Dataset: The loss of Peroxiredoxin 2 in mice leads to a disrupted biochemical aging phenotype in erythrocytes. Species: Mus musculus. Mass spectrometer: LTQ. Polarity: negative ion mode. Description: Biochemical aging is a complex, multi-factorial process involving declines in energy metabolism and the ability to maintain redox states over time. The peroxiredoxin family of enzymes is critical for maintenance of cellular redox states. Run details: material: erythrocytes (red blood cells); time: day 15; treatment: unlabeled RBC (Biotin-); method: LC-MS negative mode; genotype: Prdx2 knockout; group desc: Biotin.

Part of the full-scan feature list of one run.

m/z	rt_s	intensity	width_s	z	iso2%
555.4	323	2.4e4	2	1	-
453.4	323	1.5e4	1	-	-
253.3	324	5.9e5	2	-	-
619.3	324	6.5e4	1	1	19
489.4	324	2.1e4	1	-	-
456.9	324	1.6e4	2	-	-
366.8	324	8.2e4	2	1	-
270.4	324	5.1e4	2	-	-
271.3	324	4.3e4	3	1	-
531.4	324	2.5e4	1	1	-
429.3	324	2.3e4	2	-	-
306.4	324	1.9e4	2	-	-
241.3	325	7.7e5	3	1	-
513.3	325	1.9e4	3	1	21
481.3	325	3.9e5	1	1	6
327.3	325	3.3e5	1	1	-
484.3	325	1.5e4	1	-	-
303.3	325	2.0e6	1	1	5
348.7	325	6.6e4	1	1	11
343.2	325	4.5e4	2	1	-
582.7	325	4.2e4	3	-	-
606.8	325	3.9e4	2	1	19
394.3	325	3.6e4	2	-	-
279.3	326	1.1e6	1	1	-
339.3	326	1.3e5	2	1	-
400.7	326	3.5e4	3	1	-
439.2	326	2.8e4	1	-	-
558.8	326	2.2e4	3	-	-
367.4	326	1.7e4	7	-	-
440.3	326	1.7e4	3	-	-
330.7	326	5.9e4	3	-	-
315.3	326	1.8e4	2	-	-
144.4	326	1.5e4	3	-	-
471.3	327	1.8e4	2	1	-
267.3	327	9.6e4	2	1	-
405.4	327	1.9e4	6	-	-
329.4	327	1.2e5	2	-	-
509.4	327	5.7e4	2	-	-
289.0	327	4.6e4	2	-	-
378.5	328	1.9e4	4	-	-
286.5	328	8.7e5	1	1	-
285.5	328	1.9e5	1	-	-
489.3	328	1.8e5	1	1	11
221.2	328	6.1e4	2	-	-
522.2	328	5.0e4	1	1	8
284.5	328	4.3e4	2	-	-
229.3	328	4.0e4	2	1	-
381.3	328	2.6e4	4	1	-
517.5	328	2.1e4	12	-	-
305.3	328	1.6e5	1	1	-
222.2	328	1.8e4	2	-	-
542.3	328	1.7e4	1	-	-
378.3	328	1.6e4	5	-	-
355.4	328	1.5e4	5	-	-
255.3	329	1.1e7	2	1	2
511.0	329	4.6e5	1	1	7
510.4	329	1.9e5	2	-	-
301.0	329	1.7e5	2	1	-
403.4	329	7.5e4	16	1	-
300.4	329	4.1e4	2	-	-
572.3	329	3.0e4	2	1	-
402.4	329	2.9e4	2	-	-
468.7	329	1.5e4	2	-	-
473.4	329	1.4e6	2	1	5
534.7	329	1.5e5	2	1	10
509.5	329	7.7e4	2	-	-
559.5	329	4.9e4	11	-	-
584.2	329	2.5e4	2	1	-
113.1	329	2.4e4	79	-	-
661.9	329	1.7e4	2	-	-
425.4	330	1.6e4	3	-	-
106.3	330	5.0e4	9	-	-
598.0	330	2.5e4	4	1	-
423.5	330	2.1e4	5	1	-
855.8	330	1.6e4	2	-	-
232.3	330	9.5e4	1	1	8
422.7	330	1.8e4	2	-	-
281.3	331	2.8e6	1	1	-
326.9	331	8.2e4	1	1	-
562.8	331	4.6e4	1	-	-
717.6	331	2.9e4	12	-	-
243.3	331	2.8e4	2	-	-
423.1	331	2.3e4	3	1	-
560.6	331	1.9e4	13	-	-
269.3	331	3.4e5	2	1	-
331.3	332	3.9e5	2	1	8
351.3	332	1.8e5	3	1	-
359.3	332	3.7e4	2	1	-
447.5	332	2.2e4	16	1	21
341.4	332	1.7e4	3	-	-
302.6	332	4.0e5	1	1	-
246.3	332	4.2e4	2	1	-
461.3	332	3.6e4	5	1	-
649.7	332	1.5e4	3	-	-
831.6	333	6.7e4	12	-	-
835.4	333	4.0e4	8	-	-
172.3	333	3.0e4	5	-	-
347.4	333	2.7e4	7	-	-
445.4	333	1.5e5	15	-	-
307.3	333	1.1e5	2	1	-
